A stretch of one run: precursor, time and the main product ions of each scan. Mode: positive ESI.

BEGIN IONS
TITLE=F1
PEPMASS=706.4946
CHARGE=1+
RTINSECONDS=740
167.1305 2
217.0188 2
238.8834 2
296.0761 2
327.0779 17
383.1404 32
439.2030 56
495.2656 100
551.3295 55
607.3912 63
663.4519 32
END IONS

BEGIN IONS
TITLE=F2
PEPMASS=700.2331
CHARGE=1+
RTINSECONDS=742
91.0578 67
149.0448 8
167.0554 14
223.0636 23
225.0426 23
227.0219 6
268.9782 12
281.0507 10
283.0302 7
285.0093 50
297.0826 7
299.0614 68
303.0201 10
341.0186 4
342.9965 6
355.0699 100
359.0284 47
371.1009 25
373.0796 16
415.0352 3
429.0896 15
445.1201 4
END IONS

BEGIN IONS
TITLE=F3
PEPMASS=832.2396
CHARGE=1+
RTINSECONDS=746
91.0578 49
149.0448 17
167.0554 29
221.0840 21
225.0429 21
227.0229 3
239.0947 54
268.9771 9
281.0503 11
283.0286 7
285.0095 34
295.1017 3
299.0614 82
303.0206 5
341.0187 3
344.9758 13
355.0698 100
359.0278 24
373.0795 13
415.0359 12
418.9955 9
429.0872 7
END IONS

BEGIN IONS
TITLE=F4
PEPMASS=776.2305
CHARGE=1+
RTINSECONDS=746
91.0578 62
149.0449 16
167.0553 20
223.0635 30
225.0427 23
227.0221 6
239.0946 6
268.9780 14
281.0508 12
283.0302 6
285.0094 52
297.0826 7
299.0614 81
303.0199 9
341.0167 7
344.9752 5
355.0697 100
359.0281 59
371.1010 27
373.0797 11
429.0883 23
445.1198 5
END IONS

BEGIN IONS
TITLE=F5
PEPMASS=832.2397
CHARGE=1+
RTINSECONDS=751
91.0579 67
93.0370 3
149.0448 21
167.0553 38
221.0843 23
225.0430 25
227.0206 8
239.0949 59
268.9786 15
281.0502 12
283.0305 7
285.0095 45
299.0616 100
303.0209 6
342.9966 5
344.9763 18
355.0698 97
359.0282 31
373.0810 12
415.0364 13
418.9962 6
429.0878 6
END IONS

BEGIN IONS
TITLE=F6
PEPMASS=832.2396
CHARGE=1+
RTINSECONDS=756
91.0579 66
149.0449 25
167.0553 32
221.0844 19
225.0429 27
227.0225 6
239.0949 56
268.9781 10
281.0511 12
283.0310 7
285.0096 47
299.0616 90
303.0210 8
324.9860 3
342.9987 4
344.9760 14
355.0699 100
359.0284 31
373.0813 12
415.0356 8
418.9950 10
429.0894 7
END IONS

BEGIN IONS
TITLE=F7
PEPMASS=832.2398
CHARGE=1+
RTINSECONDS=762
91.0579 57
149.0450 22
167.0555 37
221.0844 21
225.0431 24
227.0221 7
239.0949 58
268.9781 9
281.0497 12
283.0308 5
285.0097 37
299.0615 91
303.0208 7
324.9879 3
342.9971 3
344.9757 17
355.0699 100
359.0281 27
373.0795 13
415.0370 12
418.9946 9
429.0881 6
END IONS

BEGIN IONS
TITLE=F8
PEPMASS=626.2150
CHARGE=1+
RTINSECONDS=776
91.0579 76
149.0448 10
167.0554 12
223.0636 47
225.0428 45
227.0220 11
239.0948 4
268.9781 18
281.0506 11
283.0302 7
285.0096 67
297.0820 6
299.0616 73
303.0201 12
324.9868 4
341.0175 5
342.9969 5
355.0698 100
359.0283 40
371.1010 24
373.0803 11
429.0885 13
END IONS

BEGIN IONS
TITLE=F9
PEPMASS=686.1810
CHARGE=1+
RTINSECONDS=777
91.0579 38
149.0454 4
167.0555 4
223.0634 47
225.0429 47
227.0221 13
266.9999 2
268.9785 9
281.0513 13
283.0305 8
285.0094 40
297.0821 8
299.0617 100
303.0191 8
355.0698 93
359.0287 18
371.1013 14
373.0810 11
429.0896 10
END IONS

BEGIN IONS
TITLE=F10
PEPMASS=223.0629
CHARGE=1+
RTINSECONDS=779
91.0579 21
95.0497 15
97.0762 15
105.0707 15
107.0863 17
109.0648 16
111.0918 14
112.0875 20
114.1026 16
119.0854 17
121.1017 16
123.0801 14
124.0872 21
135.0808 17
149.0236 18
149.0961 19
163.0757 24
163.1118 32
177.1135 34
177.1275 17
205.1221 19
223.0637 100
END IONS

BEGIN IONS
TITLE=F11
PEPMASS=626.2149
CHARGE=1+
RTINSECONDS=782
91.0578 48
149.0448 7
167.0553 9
223.0634 43
225.0426 29
227.0219 8
266.9977 3
268.9781 14
281.0506 10
283.0302 5
285.0093 55
297.0821 6
299.0614 60
303.0198 6
341.0173 4
342.9966 3
355.0696 100
359.0280 34
371.1008 25
373.0801 9
429.0883 13
445.1196 3
END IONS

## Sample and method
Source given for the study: environmental samples
Mass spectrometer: Q Exactive
Preparation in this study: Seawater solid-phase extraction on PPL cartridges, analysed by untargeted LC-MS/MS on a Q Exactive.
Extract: PPL solid-phase extraction
Material: coastal sea water DOM
Dataset: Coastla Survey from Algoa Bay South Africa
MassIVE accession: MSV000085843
